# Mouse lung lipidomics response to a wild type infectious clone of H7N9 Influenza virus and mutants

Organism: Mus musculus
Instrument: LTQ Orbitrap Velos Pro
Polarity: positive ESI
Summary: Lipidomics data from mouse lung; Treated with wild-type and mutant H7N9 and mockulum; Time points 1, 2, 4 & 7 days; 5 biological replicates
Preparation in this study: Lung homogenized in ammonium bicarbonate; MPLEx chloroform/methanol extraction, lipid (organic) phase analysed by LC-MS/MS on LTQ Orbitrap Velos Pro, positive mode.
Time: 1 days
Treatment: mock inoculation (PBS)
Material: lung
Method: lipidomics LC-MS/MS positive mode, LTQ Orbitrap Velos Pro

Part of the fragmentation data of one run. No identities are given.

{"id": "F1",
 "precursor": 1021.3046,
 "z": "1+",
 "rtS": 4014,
 "peakList": [[477.3677, 17.36], [573.4200, 17.78], [629.1721, 21.59], [631.8015, 26.04], [641.7262, 35.39], [648.8497, 17.46], [656.6305, 19.72], [659.7495, 32.35], [660.5790, 100.00], [729.4308, 18.76], [753.7434, 24.44], [778.6792, 24.22], [836.0048, 20.09], [837.7430, 30.16], [882.8684, 24.74], [899.0376, 18.60], [920.6174, 29.56], [959.4288, 37.86], [960.8215, 18.07], [961.9752, 41.19], [1002.9231, 94.59], [1004.0457, 52.21]]}

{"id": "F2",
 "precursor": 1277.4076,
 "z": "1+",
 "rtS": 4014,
 "peakList": [[415.4192, 8.82], [532.7902, 22.01], [667.4020, 3.50], [978.6763, 2.80], [991.0505, 8.44], [1159.6842, 14.42], [1197.2415, 13.20], [1201.1813, 100.00], [1201.9277, 8.67], [1215.8767, 6.46], [1243.8032, 7.53]]}

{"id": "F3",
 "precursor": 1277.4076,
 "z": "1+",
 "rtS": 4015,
 "peakList": [[446.3778, 6.59], [653.6268, 22.00], [739.5479, 2.94], [830.5106, 7.95], [1200.2830, 100.00], [1260.2314, 10.22]]}

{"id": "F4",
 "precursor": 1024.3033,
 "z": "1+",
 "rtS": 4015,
 "peakList": [[267.0464, 13.02], [324.9231, 22.35], [564.7162, 15.29], [752.7791, 10.29], [759.1744, 11.03], [767.1731, 8.48], [803.7784, 23.51], [870.0687, 32.12], [877.6936, 18.39], [890.4294, 13.84], [894.0292, 23.28], [900.0206, 28.47], [937.4971, 14.29], [939.6080, 26.37], [966.0312, 19.44], [967.9470, 26.89], [988.2750, 14.61], [996.1412, 15.58], [997.6473, 30.09], [1006.0961, 100.00], [1007.1331, 41.01], [1008.0696, 27.16]]}

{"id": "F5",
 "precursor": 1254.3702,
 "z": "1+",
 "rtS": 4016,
 "peakList": [[981.3979, 2.35], [983.2542, 2.85], [1203.2906, 2.25], [1204.6742, 16.35], [1205.4004, 100.00]]}

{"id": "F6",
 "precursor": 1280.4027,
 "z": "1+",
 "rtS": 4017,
 "peakList": [[355.1971, 20.39], [675.4813, 23.55], [790.5631, 28.88], [979.5156, 6.03], [981.4034, 51.58], [1106.1582, 48.49], [1202.4198, 51.29], [1203.3226, 94.78], [1220.2620, 11.84], [1231.4485, 100.00], [1263.3599, 44.38]]}

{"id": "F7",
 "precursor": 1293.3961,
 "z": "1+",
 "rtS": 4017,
 "peakList": [[429.0933, 5.51], [446.1938, 17.79], [719.8284, 15.47], [963.8550, 19.54], [1079.1328, 8.30], [1156.9150, 11.89], [1186.2426, 33.57], [1198.2449, 11.96], [1206.3302, 35.62], [1244.2471, 20.45], [1249.9321, 33.54], [1276.1753, 14.60], [1279.7477, 11.82], [1293.3883, 100.00]]}

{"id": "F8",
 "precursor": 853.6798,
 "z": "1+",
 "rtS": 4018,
 "peakList": [[120.9652, 5.84], [148.8779, 4.06], [162.9552, 7.59], [164.0086, 11.74], [171.0092, 4.06], [184.0732, 100.00], [185.0770, 10.74], [194.2190, 3.95], [227.9655, 4.21], [331.1104, 4.20], [426.3982, 5.28], [459.8583, 3.99], [599.9871, 4.46], [670.6168, 5.65], [690.6501, 8.92], [712.6307, 17.36], [729.1713, 4.12]]}

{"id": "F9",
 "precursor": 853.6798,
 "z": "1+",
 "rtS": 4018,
 "peakList": [[184.0211, 4.87], [541.6575, 3.16], [571.5430, 2.37], [580.6818, 4.43], [670.6924, 6.23], [690.8141, 2.28], [711.8643, 10.28], [712.7311, 100.00], [794.0305, 8.09], [794.6796, 48.85], [795.8060, 3.44], [810.7047, 7.99], [820.7017, 2.84], [821.8041, 3.09], [835.7584, 14.82], [836.7511, 9.95]]}

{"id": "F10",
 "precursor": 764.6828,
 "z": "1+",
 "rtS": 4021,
 "peakList": [[263.2682, 3.13], [465.5079, 85.55], [466.2098, 3.97], [467.4968, 55.47], [468.2423, 2.51], [491.5295, 37.89], [493.4976, 100.00], [494.2479, 4.91], [519.5195, 53.71], [520.2131, 2.64], [521.5179, 24.22], [547.5347, 57.18], [548.2314, 3.04], [549.5377, 4.96], [575.5427, 87.30], [576.3297, 3.29], [603.5677, 29.91], [640.6711, 2.23], [729.6669, 2.14], [747.6458, 33.30]]}

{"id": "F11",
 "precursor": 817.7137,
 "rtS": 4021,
 "peakList": [[184.0626, 100.00], [184.9939, 16.41], [186.0083, 2.80], [798.8096, 19.39], [799.8168, 11.27]]}

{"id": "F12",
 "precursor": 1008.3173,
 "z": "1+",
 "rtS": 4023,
 "peakList": [[429.1749, 17.18], [504.0886, 8.70], [839.8318, 12.02], [850.9336, 13.85], [890.9364, 10.28], [895.9218, 9.30], [898.9954, 12.74], [920.8076, 12.22], [922.0291, 23.39], [923.8053, 14.65], [948.2015, 14.62], [949.0354, 12.26], [949.9421, 25.24], [952.0088, 11.25], [962.8851, 7.93], [963.9866, 12.42], [965.8605, 12.82], [973.1353, 11.71], [977.8990, 15.69], [990.9592, 100.00], [991.9058, 64.75], [992.7062, 8.20]]}
